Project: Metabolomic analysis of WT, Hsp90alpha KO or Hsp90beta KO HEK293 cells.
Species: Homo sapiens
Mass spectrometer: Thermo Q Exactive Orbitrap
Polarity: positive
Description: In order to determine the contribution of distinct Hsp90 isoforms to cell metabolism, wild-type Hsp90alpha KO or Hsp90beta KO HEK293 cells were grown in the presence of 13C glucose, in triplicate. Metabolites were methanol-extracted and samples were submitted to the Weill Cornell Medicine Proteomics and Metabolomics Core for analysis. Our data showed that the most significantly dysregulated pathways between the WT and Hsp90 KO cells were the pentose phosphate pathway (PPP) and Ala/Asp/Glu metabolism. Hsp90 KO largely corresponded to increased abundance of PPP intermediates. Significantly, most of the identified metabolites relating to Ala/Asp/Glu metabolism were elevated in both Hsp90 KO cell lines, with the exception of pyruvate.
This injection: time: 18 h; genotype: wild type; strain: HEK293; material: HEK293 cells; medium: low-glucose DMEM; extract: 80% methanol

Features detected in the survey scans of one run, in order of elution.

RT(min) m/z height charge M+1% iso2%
11.23 429.056 6.9e4 - - -
11.23 142.032 4.2e4 - - -
11.25 134.063 2.1e5 - - -
11.25 184.246 1.5e5 - - -
11.25 72.081 1.5e5 - - -
11.25 85.028 1.2e5 - - -
11.25 86.353 1.1e5 - - -
11.25 282.118 6.6e4 - - -
11.25 556.743 6.5e4 - - -
11.25 174.160 5.1e4 - - -
11.25 148.308 4.8e4 - - -
11.27 189.087 3.1e5 - - -
11.27 166.097 1.4e5 - - -
11.27 177.032 4.5e4 - - -
11.27 71.073 4.4e4 - - -
11.27 75.031 4.0e4 - - -
11.29 121.668 2.1e5 - - -
11.29 111.055 1.8e5 - - -
11.29 168.032 1.4e5 - - -
11.29 101.751 6.9e4 - - -
11.29 290.079 6.3e4 - - -
11.29 184.254 5.6e4 - - -
11.29 167.048 5.0e4 - - -
11.29 263.049 5.0e4 - - -
11.29 102.892 4.1e4 - - -
11.31 293.091 3.4e5 - - -
11.31 172.060 2.3e5 - - -
11.31 131.047 1.8e5 - - -
11.31 279.129 1.1e5 - - -
11.31 91.324 5.3e4 - - -
11.33 316.133 2.7e5 - - -
11.33 90.091 2.6e5 - - -
11.33 784.243 2.1e5 - - -
11.33 297.120 1.5e5 - - -
11.33 154.017 1.5e5 - - -
11.33 308.067 1.4e5 - - -
11.33 208.092 1.3e5 - - -
11.33 310.112 1.2e5 - - -
11.33 114.071 4.5e4 - - -
11.35 276.084 3.4e5 - - -
11.35 213.098 1.2e5 - - -
11.35 323.101 1.2e5 - - -
11.35 148.036 1.1e5 - - -
11.35 129.066 1.0e5 - - -
11.35 888.244 9.0e4 - - -
11.35 124.076 8.6e4 - - -
11.35 778.223 8.0e4 - - -
11.35 581.162 7.4e4 - - -
11.36 170.039 1.8e5 - - -
11.36 353.108 1.6e5 - - -
11.36 440.144 9.8e4 - - -
11.36 258.073 8.8e4 - - -
11.36 894.264 8.4e4 - - -
11.36 311.121 8.0e4 - - -
11.36 142.032 3.2e4 - - -
11.38 270.064 1.9e5 - - -
11.38 347.167 1.1e5 - - -
11.38 596.161 1.1e5 - - -
11.38 587.181 9.7e4 - - -
11.38 148.075 8.9e4 - - -
11.38 728.214 7.7e4 - - -
11.38 603.176 7.6e4 - - -
11.38 365.112 6.9e4 - - -
11.38 472.144 6.9e4 - - -
11.38 603.144 6.2e4 - - -
11.38 194.048 6.1e4 - - -
11.40 623.160 2.2e5 - - -
11.40 493.122 2.2e5 1 13 -
11.40 617.140 1.4e5 - - -
11.40 141.066 9.6e4 - - -
11.40 404.235 9.1e4 - - -
11.40 734.235 9.0e4 - - -
11.40 184.050 7.4e4 - - -
11.40 806.225 6.9e4 - - -
11.40 314.182 2.7e4 - - -
11.42 310.056 2.5e5 - - -
11.42 136.051 1.2e5 - - -
11.42 274.068 1.1e5 - - -
11.42 333.086 9.6e4 - - -
11.42 489.114 9.4e4 - - -
11.42 201.087 9.4e4 - - -
11.42 192.024 9.2e4 - - -
11.42 521.124 8.3e4 - - -
11.42 173.092 6.6e4 - - -
11.42 293.084 4.6e4 - - -
11.42 169.133 2.8e4 - - -
11.44 264.047 7.2e4 - - -
11.44 500.146 6.2e4 - - -
11.44 111.092 6.0e4 - - -
11.46 202.180 1.4e5 - - -
11.46 146.980 1.3e5 - - -
11.46 195.088 1.3e5 - - -
11.46 769.123 6.5e4 - - -
11.46 131.081 5.8e4 - - -
11.46 645.142 5.6e4 - - -
11.46 349.073 5.1e4 - - -
11.46 287.126 4.7e4 - - -
11.46 170.118 2.8e4 - - -
11.48 232.140 1.4e5 - - -
11.48 338.058 8.3e4 - - -
11.48 222.029 7.1e4 - - -
11.48 155.081 6.1e4 - - -
11.48 168.077 6.0e4 - - -
11.48 153.066 6.0e4 - - -
11.48 98.060 4.9e4 - - -
11.48 140.082 4.8e4 - - -
11.48 202.123 4.8e4 - - -
11.48 359.148 2.7e4 - - -
11.50 333.060 7.0e4 - - -
11.50 389.121 6.0e4 - - -
11.50 487.180 5.2e4 - - -
11.50 790.103 4.1e4 - - -
11.52 452.187 9.8e4 - - -
11.52 144.138 8.1e4 - - -
11.52 207.058 8.0e4 - - -
11.52 451.166 7.9e4 - - -
11.52 535.120 6.7e4 - - -
11.52 184.095 4.4e4 - - -
11.54 304.114 2.8e5 1 16 -
11.54 346.047 1.6e5 - - -
11.54 277.103 6.9e4 - - -
11.54 173.128 5.8e4 - - -
11.54 114.055 5.7e4 - - -
11.54 304.032 5.5e4 - - -
11.54 170.092 5.3e4 - - -
11.54 400.145 5.2e4 - - -
11.54 318.129 4.8e4 - - -
11.56 88.039 3.4e5 - - -
11.56 768.121 2.2e5 - - -
11.56 326.095 2.2e5 - - -
11.56 157.080 2.1e5 - - -
11.56 153.077 1.5e5 - - -
11.56 352.054 1.4e5 - - -
11.56 204.134 1.3e5 - - -
11.56 175.071 1.2e5 - - -
11.56 519.179 1.0e5 - - -
11.56 74.024 7.4e4 - - -
11.56 138.091 6.9e4 - - -
11.56 493.091 6.2e4 - - -
11.56 412.041 5.6e4 - - -
11.56 185.092 5.6e4 - - -
11.56 527.158 5.0e4 - - -
11.56 242.063 4.4e4 - - -
11.56 291.155 4.0e4 - - -
11.58 137.055 2.0e5 - - -
11.58 116.034 1.6e5 - - -
11.58 328.124 1.3e5 - - -
11.58 157.061 1.1e5 - - -
11.58 383.116 8.9e4 - - -
11.58 170.042 8.3e4 - - -
11.58 427.132 6.9e4 - - -
11.58 178.008 6.7e4 - - -
11.58 299.085 6.7e4 - - -
11.58 182.081 6.5e4 - - -
11.58 340.080 6.0e4 - - -
11.58 318.047 5.1e4 - - -
11.58 124.059 4.6e4 - - -
11.60 380.129 2.6e5 - - -
11.60 268.102 1.8e5 - - -
11.60 306.075 1.8e5 - - -
11.60 186.107 1.0e5 - - -
11.60 266.094 9.4e4 - - -
11.60 322.070 8.9e4 - - -
11.60 438.124 8.3e4 - - -
11.60 124.039 6.9e4 - - -
11.60 324.149 5.9e4 - - -
11.60 319.044 5.3e4 - - -
11.60 148.108 4.6e4 - - -
11.60 76.021 4.5e4 - - -
11.60 352.082 4.3e4 - - -
11.60 382.136 4.3e4 - - -
11.62 171.113 2.7e5 - - -
11.62 103.086 1.6e5 - - -
11.62 613.159 1.1e5 - - -
11.62 485.129 7.8e4 - - -
11.62 290.084 7.0e4 - - -
11.62 271.032 6.7e4 - - -
11.62 158.081 6.4e4 - - -
11.62 117.066 5.3e4 - - -
11.62 199.169 4.3e4 - - -
11.62 147.933 2.7e4 - - -
11.64 319.161 1.7e5 - - -
11.64 199.044 1.6e5 - - -
11.64 79.029 1.4e5 - - -
11.64 190.107 1.1e5 - - -
11.64 230.140 1.0e5 - - -
11.64 110.071 9.6e4 - - -
11.64 177.062 9.3e4 - - -
11.64 241.079 9.0e4 - - -
11.64 507.111 8.8e4 - - -
11.64 215.157 7.9e4 - - -
11.64 286.072 6.8e4 - - -
11.64 271.090 6.7e4 - - -
11.64 609.146 6.1e4 - - -
11.64 180.087 5.4e4 - - -
11.64 166.053 5.0e4 - - -
11.64 179.064 4.8e4 - - -
11.64 158.118 4.3e4 - - -
11.64 202.107 4.2e4 - - -
11.64 160.097 4.1e4 - - -
